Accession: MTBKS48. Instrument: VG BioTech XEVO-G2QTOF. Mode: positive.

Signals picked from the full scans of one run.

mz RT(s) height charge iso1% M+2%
1224.307 280 4.4e2 1 30 -
1202.391 280 9.4e2 - - -
593.175 280 3.4e2 - - -
141.960 280 3.2e2 - - -
592.195 280 7.0e2 - - -
631.144 280 6.9e2 - - -
1223.331 280 4.6e2 1 64 -
441.048 280 4.0e2 - - -
638.243 280 3.3e2 - - -
559.142 280 4.9e2 - - -
648.138 280 3.5e2 - - -
593.184 280 6.5e2 - - -
110.020 280 5.7e2 - - -
175.041 280 4.4e2 - - -
1224.330 280 3.6e2 - - -
182.984 281 5.6e2 - - -
369.117 281 4.6e2 - - -
559.156 281 4.4e2 - - -
171.992 282 3.2e2 - - -
124.113 282 4.4e2 - - -
192.064 282 4.1e2 - - -
437.064 283 4.8e2 - - -
279.096 283 3.4e2 - - -
205.120 283 5.4e2 - - -
176.147 283 9.4e2 - - -
192.141 284 5.0e2 - - -
169.979 284 7.5e2 - - -
128.951 284 6.2e2 - - -
205.123 284 5.8e2 - - -
631.153 284 3.6e2 - - -
287.056 284 3.9e2 - - -
647.125 284 7.9e2 - - -
182.985 285 5.6e2 - - -
192.144 285 4.7e2 - - -
154.989 285 3.8e2 - - -
110.020 285 4.5e2 - - -
112.017 285 3.7e2 - - -
647.127 285 6.6e2 - - -
631.138 286 3.7e2 - - -
339.070 286 3.2e2 - - -
111.020 286 5.8e2 - - -
154.991 286 5.0e2 - - -
169.977 286 7.2e2 - - -
169.980 287 5.1e2 - - -
576.175 287 4.7e2 - - -
369.123 287 3.5e2 - - -
182.980 287 3.2e2 - - -
130.967 288 7.4e2 - - -
207.068 289 8.4e2 - - -
163.111 289 3.8e2 - - -
182.987 289 3.8e2 - - -
110.020 289 6.5e2 - - -
239.130 289 4.0e2 - - -
209.156 290 4.5e2 - - -
576.178 290 3.3e2 1 20 -
163.113 290 3.4e2 - - -
182.984 290 5.9e2 - - -
113.966 290 3.5e2 - - -
575.163 290 5.2e2 1 48 -
133.102 290 3.3e2 - - -
647.135 290 5.4e2 - - -
191.145 291 5.8e2 - - -
209.157 291 3.4e2 - - -
128.951 291 6.3e2 - - -
191.141 291 6.5e2 - - -
171.993 291 4.0e2 - - -
182.987 291 4.4e2 - - -
209.153 291 4.3e2 - - -
576.183 292 5.9e2 - - -
153.011 292 3.4e2 - - -
576.171 292 6.4e2 - - -
647.117 292 4.6e2 - - -
592.186 293 4.6e2 1 36 -
110.020 293 6.3e2 - - -
182.984 293 6.0e2 - - -
175.041 293 3.2e2 - - -
352.113 293 5.7e2 - - -
127.037 294 4.6e2 - - -
592.178 294 7.3e2 - - -
648.121 294 3.4e2 - - -
441.043 294 4.4e2 - - -
138.134 294 3.9e2 - - -
127.039 294 5.7e2 - - -
647.123 295 7.1e2 - - -
175.039 295 5.8e2 - - -
224.069 295 3.6e2 - - -
647.106 295 7.5e2 - - -
441.049 295 3.5e2 - - -
631.147 295 5.1e2 1 39 20
793.342 295 4.7e2 1 48 -
319.047 295 3.9e2 - - -
592.184 295 6.8e2 - - -
793.322 295 6.8e2 - - -
191.143 295 5.3e2 1 23 -
240.083 295 7.9e2 - - -
335.062 295 7.8e2 - - -
317.049 295 5.4e2 - - -
495.139 295 3.5e2 - - -
319.053 295 4.6e2 - - -
747.328 295 4.5e2 - - -
121.101 295 3.6e2 - - -
648.119 295 3.5e2 - - -
139.131 295 3.3e2 - - -
592.178 295 7.8e2 - - -
225.076 295 7.0e2 - - -
575.180 295 6.9e2 - - -
493.142 295 4.0e2 - - -
231.054 295 3.4e2 - - -
291.085 295 8.0e2 - - -
809.319 295 6.1e2 - - -
352.108 296 7.8e2 - - -
646.098 296 5.4e2 - - -
575.190 296 4.8e2 - - -
182.986 296 6.5e2 - - -
809.332 296 5.6e2 - - -
191.141 296 4.5e2 - - -
352.114 296 9.1e2 - - -
224.109 296 8.0e2 - - -
319.059 296 3.2e2 - - -
593.185 296 3.6e2 - - -
209.154 297 9.5e2 - - -
575.167 297 6.0e2 - - -
240.079 297 4.9e2 - - -
110.020 298 6.5e2 - - -
370.126 298 4.6e2 - - -
647.130 298 4.1e2 - - -
370.120 299 3.7e2 - - -
128.951 299 6.9e2 - - -
576.186 299 3.4e2 - - -
575.175 299 9.2e2 - - -
351.113 299 3.3e2 - - -
169.978 300 8.6e2 - - -
192.146 300 3.4e2 - - -
335.062 300 5.6e2 1 20 -
647.123 300 4.1e2 - - -
199.989 300 3.7e2 - - -
133.102 301 5.2e2 - - -
439.194 301 3.7e2 - - -
209.156 301 3.5e2 - - -
335.066 301 3.8e2 - - -
307.267 301 3.4e2 - - -
174.056 301 6.0e2 - - -
202.124 301 4.3e2 - - -
647.116 301 3.3e2 - - -
647.127 302 4.3e2 - - -
335.058 302 3.4e2 - - -
154.993 302 6.4e2 - - -
576.180 302 3.2e2 - - -
575.164 303 6.3e2 - - -
171.993 303 3.9e2 - - -
110.020 303 5.3e2 - - -
207.137 303 3.9e2 - - -
153.011 303 3.3e2 - - -
154.990 303 7.0e2 - - -
279.090 304 3.6e2 - - -
544.264 304 4.3e2 - - -
225.150 304 4.9e2 - - -
128.053 305 8.9e2 - - -
111.021 305 6.0e2 - - -
193.050 305 6.1e2 - - -
635.273 305 7.7e2 - - -
171.992 305 4.0e2 - - -
169.981 305 5.2e2 - - -
369.125 305 4.0e2 - - -
635.281 305 5.0e2 1 46 -
154.989 306 5.1e2 - - -
620.276 306 3.7e2 - - -
512.204 306 5.3e2 - - -
287.139 306 4.1e2 - - -
619.271 306 7.6e2 - - -
573.270 306 5.6e2 1 34 -
127.039 306 4.6e2 - - -
635.269 306 4.1e2 - - -
231.051 306 3.8e2 - - -
575.183 306 6.2e2 - - -
127.037 306 3.2e2 - - -
231.048 306 3.8e2 - - -
109.029 306 3.6e2 - - -
128.056 306 4.0e2 - - -
573.261 306 3.9e2 - - -
171.147 307 4.7e2 - - -
112.020 307 3.6e2 - - -
647.125 307 3.9e2 - - -
307.260 308 3.5e2 - - -
338.109 308 3.3e2 - - -
335.064 308 4.0e2 - - -
317.051 308 3.6e2 - - -
171.150 308 7.7e2 - - -
337.110 308 6.3e2 - - -
337.105 308 7.4e2 - - -
351.102 308 3.7e2 - - -
470.111 308 3.3e2 - - -
326.115 308 3.2e2 - - -
335.062 309 3.3e2 - - -
355.117 309 6.2e2 - - -
326.108 309 3.3e2 - - -
205.124 309 3.2e2 - - -
631.137 310 3.4e2 - - -
171.992 310 3.3e2 - - -
141.958 310 3.2e2 - - -
279.092 310 3.2e2 - - -
191.143 310 4.4e2 - - -
112.018 311 4.3e2 - - -
110.020 311 6.7e2 - - -
647.119 311 3.3e2 - - -
369.122 312 4.4e2 - - -
171.992 312 3.6e2 - - -
111.020 312 7.0e2 - - -
369.113 312 5.6e2 1 25 -
152.016 312 6.2e2 - - -
153.012 314 3.2e2 - - -
335.107 314 3.2e2 - - -
305.086 314 3.6e2 - - -
153.010 314 3.3e2 - - -
154.989 315 4.7e2 - - -
209.153 315 3.6e2 - - -
543.207 315 3.4e2 1 28 -
171.995 315 3.8e2 - - -
517.170 315 7.4e2 - - -
112.017 316 3.6e2 - - -
279.096 316 3.2e2 - - -
592.185 316 3.6e2 - - -
169.977 316 8.7e2 - - -
823.331 316 4.3e2 - - -
369.116 316 4.1e2 - - -
823.347 316 4.3e2 - - -
287.054 317 3.4e2 - - -
517.188 317 3.8e2 - - -
141.957 317 3.3e2 - - -
369.119 317 6.3e2 - - -
517.174 317 5.5e2 - - -
287.060 317 3.4e2 - - -
186.954 317 8.0e2 - - -
169.975 317 6.9e2 - - -
517.160 317 4.7e2 - - -
433.113 318 5.6e2 1 25 -
287.055 318 4.6e2 - - -
631.139 318 3.3e2 - - -
199.988 318 3.3e2 - - -
171.992 318 3.5e2 - - -
287.052 319 3.6e2 - - -
433.107 319 3.5e2 - - -
647.128 319 3.2e2 - - -
252.112 319 3.9e2 - - -
138.128 319 8.7e2 - - -
451.083 319 4.4e2 1 32 -
252.110 320 7.6e2 - - -
199.987 320 3.2e2 - - -
169.977 320 8.2e2 - - -
218.101 320 3.5e2 - - -
202.125 320 3.9e2 - - -
398.164 320 4.4e2 1 22 -
111.024 321 3.9e2 - - -
112.018 321 3.6e2 - - -
576.179 321 8.4e2 1 28 -
576.191 322 3.7e2 - - -
323.261 322 4.8e2 - - -
323.256 322 4.2e2 - - -
110.020 323 6.2e2 - - -
171.992 323 3.8e2 - - -
112.019 323 4.0e2 - - -
128.948 324 4.9e2 - - -
207.064 324 4.9e2 - - -
335.061 325 4.0e2 - - -
128.952 325 5.7e2 - - -
189.091 325 4.6e2 - - -
366.039 325 3.4e2 - - -
163.110 325 6.6e2 - - -
575.187 326 3.6e2 - - -
163.113 326 5.9e2 - - -
207.103 326 3.7e2 - - -
581.158 326 4.2e2 - - -
543.221 326 4.6e2 - - -
543.202 326 7.9e2 - - -
335.063 326 3.4e2 - - -
581.170 327 5.0e2 1 38 -
544.207 327 3.8e2 - - -
526.212 327 3.5e2 - - -
421.187 327 8.0e2 - - -
403.175 327 4.9e2 1 30 -
161.094 327 3.9e2 - - -
596.115 327 3.7e2 - - -
525.193 327 9.5e2 1 30 -
199.988 327 3.8e2 - - -
535.182 328 4.0e2 - - -
421.182 328 4.6e2 - - -
526.205 328 3.4e2 - - -
182.983 328 3.9e2 - - -
112.019 328 3.7e2 - - -
543.201 328 3.4e2 - - -
110.022 329 5.1e2 - - -
130.967 330 7.9e2 - - -
154.991 330 4.7e2 - - -
171.993 330 3.9e2 - - -
184.984 330 3.2e2 - - -
199.989 330 3.5e2 - - -
110.020 331 7.2e2 - - -
207.136 331 4.1e2 - - -
207.064 331 3.7e2 - - -
225.148 332 4.0e2 - - -
207.139 332 3.8e2 - - -
130.970 333 5.1e2 - - -
112.018 333 3.7e2 - - -
171.992 333 3.7e2 - - -
186.953 334 5.9e2 - - -
169.978 334 8.9e2 - - -
128.951 336 5.4e2 - - -
112.018 336 3.3e2 - - -
171.999 336 3.2e2 - - -
279.092 336 3.8e2 - - -
191.144 337 5.6e2 - - -
191.141 338 4.2e2 - - -
128.952 338 4.9e2 - - -
154.991 338 4.8e2 - - -
191.144 338 4.1e2 - - -
154.988 340 3.9e2 - - -
112.019 341 3.5e2 - - -
110.020 343 5.7e2 - - -
182.985 343 6.3e2 - - -
207.062 345 3.1e2 - - -
207.067 345 3.2e2 - - -
169.976 346 6.1e2 - - -
188.201 346 9.3e2 - - -
112.018 347 4.1e2 - - -
184.984 347 3.2e2 - - -
154.991 347 5.4e2 - - -
89.508 347 3.3e2 - - -
110.020 348 6.2e2 - - -
169.980 348 6.6e2 - - -
169.978 349 8.7e2 - - -
182.983 349 4.2e2 - - -
128.950 349 5.8e2 - - -
207.069 350 3.6e2 - - -
207.065 350 3.1e2 - - -
186.956 350 9.4e2 - - -
171.992 351 4.5e2 - - -
128.948 351 3.8e2 - - -
110.018 351 4.4e2 - - -
182.987 352 5.0e2 - - -
130.968 352 5.6e2 - - -
154.993 352 4.4e2 - - -
169.975 353 7.4e2 - - -
233.190 353 5.2e2 - - -
171.992 353 3.8e2 - - -
128.951 354 5.9e2 - - -
154.990 355 6.4e2 - - -
171.994 357 3.4e2 - - -
184.988 357 3.2e2 - - -
169.978 358 7.9e2 - - -
182.985 359 6.2e2 - - -
110.020 360 6.9e2 - - -
321.210 361 3.5e2 - - -
156.068 362 7.2e2 - - -
141.959 362 3.2e2 - - -
161.071 362 5.1e2 - - -
600.297 362 4.1e2 - - -
182.988 363 4.2e2 - - -
112.018 363 4.6e2 - - -
171.994 364 3.9e2 - - -
186.958 364 9.0e2 - - -
199.987 364 3.3e2 - - -
130.970 364 3.2e2 - - -
169.977 365 7.2e2 - - -
171.993 365 4.9e2 - - -
139.988 366 3.9e2 - - -
110.020 366 6.3e2 - - -
128.951 367 5.2e2 - - -
163.037 367 3.5e2 - - -
112.017 367 3.8e2 - - -
130.968 368 4.9e2 - - -
169.974 369 5.9e2 - - -
139.111 369 4.7e2 1 12 -
171.994 369 3.3e2 - - -
154.990 369 3.8e2 - - -
139.986 370 3.2e2 - - -
139.113 370 3.3e2 - - -
169.978 370 8.0e2 - - -
182.986 371 5.7e2 - - -
186.956 371 8.9e2 1 12 -
154.990 371 5.8e2 - - -
226.184 373 5.7e2 - - -
226.176 373 3.7e2 - - -
171.995 373 3.7e2 - - -
112.019 373 4.4e2 - - -
110.021 374 5.6e2 - - -
139.989 374 3.9e2 - - -
199.987 374 3.6e2 - - -
226.180 374 8.7e2 - - -
182.987 374 3.9e2 - - -
202.127 374 3.4e2 - - -
184.985 376 3.9e2 - - -
233.138 376 3.6e2 - - -
141.960 377 3.2e2 - - -
217.146 377 4.5e2 - - -
188.108 377 3.6e2 - - -
204.100 377 3.2e2 - - -
128.950 377 6.4e2 - - -
203.127 378 6.6e2 - - -
154.989 378 4.8e2 - - -
139.985 379 3.6e2 - - -
